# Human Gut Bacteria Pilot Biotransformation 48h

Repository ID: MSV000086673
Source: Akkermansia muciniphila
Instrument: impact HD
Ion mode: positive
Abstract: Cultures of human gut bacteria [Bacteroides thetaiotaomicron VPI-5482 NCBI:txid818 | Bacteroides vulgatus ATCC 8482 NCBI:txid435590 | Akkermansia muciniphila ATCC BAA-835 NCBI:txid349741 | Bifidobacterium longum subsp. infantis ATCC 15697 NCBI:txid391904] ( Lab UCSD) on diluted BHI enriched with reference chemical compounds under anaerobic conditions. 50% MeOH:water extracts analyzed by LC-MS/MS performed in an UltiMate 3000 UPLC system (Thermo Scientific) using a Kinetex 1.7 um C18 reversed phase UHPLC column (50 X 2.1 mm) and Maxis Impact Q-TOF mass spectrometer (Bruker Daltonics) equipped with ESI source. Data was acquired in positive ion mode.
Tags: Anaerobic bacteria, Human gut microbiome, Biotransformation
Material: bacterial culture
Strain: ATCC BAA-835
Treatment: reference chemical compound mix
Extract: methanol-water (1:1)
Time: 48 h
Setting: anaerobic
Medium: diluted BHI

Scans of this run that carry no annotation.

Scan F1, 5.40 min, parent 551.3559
strong (>30%): 551.3571
medium (5-30%): 363.1756 419.2359
weak (<5%): 307.1118 364.1800

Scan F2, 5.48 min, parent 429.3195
strong (>30%): 429.3203
medium (5-30%): 324.3293
weak (<5%): 325.3315

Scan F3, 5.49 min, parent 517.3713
strong (>30%): 517.3741

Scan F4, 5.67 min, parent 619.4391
strong (>30%): 540.0069 619.4403
medium (5-30%): 289.9430 331.9527 393.9720 413.9772 415.9732 455.9887 475.9936 477.9897 541.0066 558.0165
weak (<5%): 287.9491 329.9575 333.9514 351.9613 353.9567 457.9837

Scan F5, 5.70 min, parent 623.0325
strong (>30%): 477.9890 540.0067 558.0168 623.0321
medium (5-30%): 331.9542 351.9605 393.9704 413.9773 415.9737 455.9870 475.9942 541.0099 619.4414 620.4456
weak (<5%): 289.9449 353.9546 457.9850 478.9873

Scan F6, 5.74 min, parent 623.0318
strong (>30%): 477.9882 540.0068 558.0168 623.0324
medium (5-30%): 289.9444 331.9536 351.9620 393.9714 413.9768 415.9737 455.9881 457.9887 475.9949 541.0107
weak (<5%): 620.4446

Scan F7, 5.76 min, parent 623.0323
strong (>30%): 477.9897 540.0066 558.0157 623.0317
medium (5-30%): 329.9586 331.9532 351.9607 353.9557 393.9719 413.9780 415.9737 455.9858 475.9932 478.9854 541.0117 620.4448
weak (<5%): 287.9485 289.9417 373.9644 395.9681 457.9837

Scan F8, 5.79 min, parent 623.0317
strong (>30%): 477.9893 540.0055 558.0170 623.0317
medium (5-30%): 289.9455 331.9524 351.9605 393.9704 413.9776 415.9705 455.9879 457.9814 475.9938 541.0097 620.4420
weak (<5%): 287.9481 391.9745 559.0172 619.4362

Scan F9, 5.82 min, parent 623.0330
strong (>30%): 477.9892 540.0068 558.0168 623.0315
medium (5-30%): 289.9446 331.9532 351.9626 353.9541 393.9706 413.9758 415.9713 455.9880 457.9836 475.9953 541.0114
weak (<5%): 290.9292 291.9405 559.0166

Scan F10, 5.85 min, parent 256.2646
strong (>30%): 256.2634
medium (5-30%): 71.0521 74.0609 102.0923
weak (<5%): 88.0774

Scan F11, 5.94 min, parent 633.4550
strong (>30%): 633.4575
medium (5-30%): 176.0658 353.2708 354.2698 495.4413

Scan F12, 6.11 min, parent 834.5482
strong (>30%): 283.0199 574.5173 575.5211 834.5464
medium (5-30%): 284.0245 348.2908 552.5337 553.5418 576.5237 592.5205 654.4913
weak (<5%): 519.2682

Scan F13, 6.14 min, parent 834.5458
strong (>30%): 283.0217 574.5189 834.5449
medium (5-30%): 107.9673 348.2875 349.2922 552.5322 575.5243 576.5266 592.5233 593.5380

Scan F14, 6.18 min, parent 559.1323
strong (>30%): 559.1332
medium (5-30%): 223.0688 225.0431 227.0390 283.0528 299.0667 300.0662 301.0624 301.2146 357.0666 519.2591
weak (<5%): 210.1856 286.0078 287.0073 302.2144 358.0634 498.2864

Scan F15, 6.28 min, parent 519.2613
strong (>30%): 519.2621
medium (5-30%): 132.1008 176.0685
weak (<5%): 84.0463 107.9659 184.8936 299.0644 378.3421 517.3861

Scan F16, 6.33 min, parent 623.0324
strong (>30%): 477.9902 540.0066 558.0176 623.0320
medium (5-30%): 289.9436 329.9572 331.9577 351.9639 393.9713 413.9800 415.9731 455.9891 475.9948 541.0071
weak (<5%): 287.9449 311.9482 391.9788 457.9825

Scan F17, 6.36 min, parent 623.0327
strong (>30%): 477.9903 540.0055 558.0179 623.0329
medium (5-30%): 289.9441 331.9550 351.9629 393.9694 413.9763 415.9731 455.9872 457.9831 475.9948 541.0076
weak (<5%): 274.9310 333.9510 353.9565 373.9642 559.0161

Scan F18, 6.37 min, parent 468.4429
strong (>30%): 311.2954 368.3517 369.3580 468.4407
medium (5-30%): 184.8943 312.2961 328.3249
weak (<5%): 107.9662 130.0893 370.3674

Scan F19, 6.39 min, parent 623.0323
strong (>30%): 477.9902 540.0067 558.0161 623.0322
medium (5-30%): 289.9435 331.9539 351.9604 353.9549 393.9714 395.9672 413.9768 415.9724 455.9882 457.9822 475.9922 541.0092
weak (<5%): 373.9618 391.9769 559.0237 602.0220

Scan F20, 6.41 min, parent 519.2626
strong (>30%): 519.2612
medium (5-30%): 123.1176 184.8903 401.2194 444.3823 479.2704
weak (<5%): 179.0913

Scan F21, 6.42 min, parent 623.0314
strong (>30%): 477.9896 540.0069 558.0176 623.0325
medium (5-30%): 331.9542 351.9625 393.9697 413.9766 415.9729 455.9879 457.9808 475.9951 541.0079
weak (<5%): 289.9425 290.9302 291.9406 352.9444 353.9586 373.9655 478.9906 559.0189

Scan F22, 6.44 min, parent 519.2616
strong (>30%): 519.2619
medium (5-30%): 107.9664 176.0667 517.4801
weak (<5%): 107.0490 445.3878 517.3853

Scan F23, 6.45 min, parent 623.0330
strong (>30%): 477.9898 540.0063 558.0164 623.0326
medium (5-30%): 289.9444 331.9554 351.9604 371.9735 393.9706 413.9791 415.9724 455.9879 475.9940 541.0086
weak (<5%): 287.9527 353.9595 478.9907 559.0156

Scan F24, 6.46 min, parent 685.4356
strong (>30%): 685.4354
medium (5-30%): 107.9673 164.0094 519.2610 523.4777 622.0329 643.4266
weak (<5%): 132.9882 181.0818 545.4584 644.4398

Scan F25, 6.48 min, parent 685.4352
strong (>30%): 685.4377
medium (5-30%): 107.9678 164.0075 184.8932 519.2628 523.4739 524.4808 545.4537 622.0333 643.4225
weak (<5%): 496.2624 683.5047

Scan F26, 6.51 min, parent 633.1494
strong (>30%): 633.1508
medium (5-30%): 223.0633 287.0107 299.0649 301.0573 355.0736 357.0711
weak (<5%): 95.0864 176.0724 184.8907 191.0698 225.0663 285.0123 300.0637 305.0177 356.0798 358.0659 361.0274 373.0824

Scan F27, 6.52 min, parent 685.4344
strong (>30%): 685.4346
medium (5-30%): 164.0101 545.4625
weak (<5%): 120.9677 184.8884 193.0855 217.0846 253.1471 269.8687 313.1608 519.2498 523.4659 546.4518 622.0288 643.4329

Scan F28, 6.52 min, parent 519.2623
strong (>30%): 519.2600
medium (5-30%): 123.1179 444.3853 517.3780 517.4769
weak (<5%): 125.0693 155.0847 176.0684 184.8843

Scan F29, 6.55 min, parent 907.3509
strong (>30%): 907.3498
weak (<5%): 124.0875 247.1701 886.3560 887.3663

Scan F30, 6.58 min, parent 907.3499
strong (>30%): 907.3488
weak (<5%): 247.1691 515.1970 886.3762 887.3773

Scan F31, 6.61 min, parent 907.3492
strong (>30%): 907.3492
weak (<5%): 124.0884 247.1621 515.1994 886.3741 887.3679

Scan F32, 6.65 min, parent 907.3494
strong (>30%): 907.3489
weak (<5%): 107.9660 195.1042 259.1685 515.1898

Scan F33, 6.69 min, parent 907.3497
strong (>30%): 907.3497
weak (<5%): 247.1677 370.7562 685.4476

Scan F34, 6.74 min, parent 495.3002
strong (>30%): 495.2999
medium (5-30%): 184.8891 267.1176 441.2270
weak (<5%): 162.0500 320.1391

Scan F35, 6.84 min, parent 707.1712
strong (>30%): 707.1689
medium (5-30%): 107.9689 223.0648 225.0535 299.0640 301.0613 355.0729 356.0685 357.0701
weak (<5%): 176.0645 284.8130 295.1563 300.0611 304.0229 337.1120 358.0560 361.0292 371.0937 372.1032 430.0832 447.1236

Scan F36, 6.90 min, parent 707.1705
strong (>30%): 707.1699
medium (5-30%): 107.9693 149.0447 169.0920 223.0664 284.8145 285.0086 285.8098 301.0599 355.0677 356.0696 361.0184 495.2701 538.5212 566.5496

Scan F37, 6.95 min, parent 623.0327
strong (>30%): 477.9902 540.0059 558.0176 623.0315
medium (5-30%): 289.9465 331.9549 351.9606 393.9681 413.9774 415.9736 455.9890 475.9956 478.9862 541.0128
weak (<5%): 291.9395 353.9609 411.9816 457.9838

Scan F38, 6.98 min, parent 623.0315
strong (>30%): 477.9889 540.0059 558.0172 623.0317
medium (5-30%): 289.9439 290.9294 311.9500 331.9543 351.9637 393.9711 413.9770 415.9745 455.9872 475.9927 541.0105
weak (<5%): 125.9913 333.9479 353.9556 457.9842 478.9908

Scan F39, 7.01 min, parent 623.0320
strong (>30%): 477.9876 540.0071 558.0167 623.0317
medium (5-30%): 331.9527 351.9607 393.9704 413.9790 415.9756 455.9880 457.9913 475.9918 541.0113
weak (<5%): 290.9257 333.9516 602.0265

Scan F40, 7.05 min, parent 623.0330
strong (>30%): 477.9905 540.0048 623.0324
medium (5-30%): 289.9422 331.9558 351.9594 353.9534 393.9710 413.9786 415.9748 455.9878 475.9936 541.0084 558.0175
weak (<5%): 204.9754 287.9471 291.9403 478.9872

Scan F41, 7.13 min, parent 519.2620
strong (>30%): 519.2614
weak (<5%): 80.9483 107.9677 162.9088 184.8898 185.8866 196.9911 218.0739 219.0836 516.4000 517.3387 517.3771 517.4785

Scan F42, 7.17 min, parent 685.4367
strong (>30%): 685.4366
weak (<5%): 107.9701 162.0491 184.8874 197.0761 255.1262 269.8669 272.1102 277.1942 284.8225 299.3006 355.2093 365.1753 369.7956 519.2732

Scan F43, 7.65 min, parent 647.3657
strong (>30%): 647.3649
medium (5-30%): 107.9682
weak (<5%): 142.9467 163.0776 196.9918 237.1050 329.1616 337.1007 645.4963

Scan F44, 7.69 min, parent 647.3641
strong (>30%): 647.3638
weak (<5%): 107.9676 184.8861 196.9967 197.0816 205.0860 237.1118 380.1958 387.1853 608.4144 644.5297 645.4854

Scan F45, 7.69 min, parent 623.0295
strong (>30%): 477.9886 540.0063 623.0336
medium (5-30%): 196.9958 289.9410 331.9550 333.9484 351.9626 352.9514 393.9687 413.9789 415.9762 455.9839 475.9886 541.0063 558.0163 620.4198
weak (<5%): 107.9674 309.9475 323.1622 371.9637 457.9897

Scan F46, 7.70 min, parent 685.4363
strong (>30%): 685.4355
weak (<5%): 647.3634 648.3646

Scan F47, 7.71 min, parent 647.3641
strong (>30%): 647.3643
weak (<5%): 107.9683 123.0410 162.0500 209.9478 210.0528 269.8653 295.1524 330.1606 559.5135 587.5500 608.4236 609.4327 645.3279 645.5029 645.5385

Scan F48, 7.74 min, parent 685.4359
strong (>30%): 685.4363
weak (<5%): 176.0678 647.3656

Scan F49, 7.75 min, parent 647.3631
strong (>30%): 647.3616
medium (5-30%): 176.0657 608.4208 609.4258
weak (<5%): 107.9669 196.9932 209.0814 222.0305 242.8463 293.1715 559.5242 587.5515 645.4490 645.4868

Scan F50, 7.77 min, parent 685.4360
strong (>30%): 685.4357
weak (<5%): 647.3588

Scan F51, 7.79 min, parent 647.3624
strong (>30%): 608.4211 647.3615
medium (5-30%): 107.9692 123.0413 176.0658 181.0810 196.9945 609.4216 610.4346 645.4454 645.4970
weak (<5%): 184.8888 341.1517 381.1880 385.1819

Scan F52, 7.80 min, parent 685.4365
strong (>30%): 685.4365
weak (<5%): 647.3648

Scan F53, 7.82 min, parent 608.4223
strong (>30%): 608.4220
weak (<5%): 123.0431 160.0360 162.0505 176.0665 184.8903 237.1145 261.0580 267.1235 293.1369 379.2026 471.3108 520.2699 605.4272 606.3249

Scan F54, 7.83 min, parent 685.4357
strong (>30%): 685.4357
weak (<5%): 647.3761

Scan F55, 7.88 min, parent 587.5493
strong (>30%): 587.5475
medium (5-30%): 176.0674 585.4536
weak (<5%): 80.9491 107.9687 123.0439 137.0588 162.0567 247.0903 249.1081 267.1198 309.1313 318.9195 333.1630 355.9345 474.3058 519.2607 547.9000 565.9136 579.9209 585.3226 585.5217

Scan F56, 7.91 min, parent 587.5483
strong (>30%): 587.5468
medium (5-30%): 107.9675 123.0452 176.0655 184.8916 331.9219 579.9163 585.4525 585.5106
weak (<5%): 162.0531 181.0811 239.0896 271.1210 276.9062 338.1705 356.9265 474.3290 498.2764 561.9104 565.9276

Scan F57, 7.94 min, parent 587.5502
strong (>30%): 587.5486
medium (5-30%): 585.4517
weak (<5%): 121.0630 176.0655 177.0744 189.9711 209.0765 210.0529 251.1277 351.1727 561.9122 565.9105 579.9349 584.4621

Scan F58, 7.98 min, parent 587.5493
strong (>30%): 587.5475
medium (5-30%): 519.2623 579.9294 585.4478
weak (<5%): 80.9489 107.9668 123.0434 196.9920 217.0812 237.1089 318.9153 337.1271 561.9101 565.9120 580.9257 585.2770

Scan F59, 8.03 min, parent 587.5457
strong (>30%): 587.5490
medium (5-30%): 107.9679 162.0503 176.0667 579.9319 585.4472 585.5098
weak (<5%): 123.0420 311.1454 519.2577 520.2717 565.9131

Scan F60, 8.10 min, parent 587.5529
strong (>30%): 587.5485
medium (5-30%): 123.0433 176.0679 181.0824 184.8881 237.1099 547.9049 585.4495
weak (<5%): 300.9067 307.1554 318.9216 522.8721 543.9073 579.9227 580.9259

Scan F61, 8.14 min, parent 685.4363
strong (>30%): 685.4362

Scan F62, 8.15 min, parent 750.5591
strong (>30%): 86.0983 88.1130 685.4346
medium (5-30%): 89.1158 104.9920 495.2652 551.3304 607.3922 663.4565 664.4507 686.4351
weak (<5%): 84.0786 496.2644 747.6248 748.5085

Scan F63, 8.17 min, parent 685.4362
strong (>30%): 685.4361
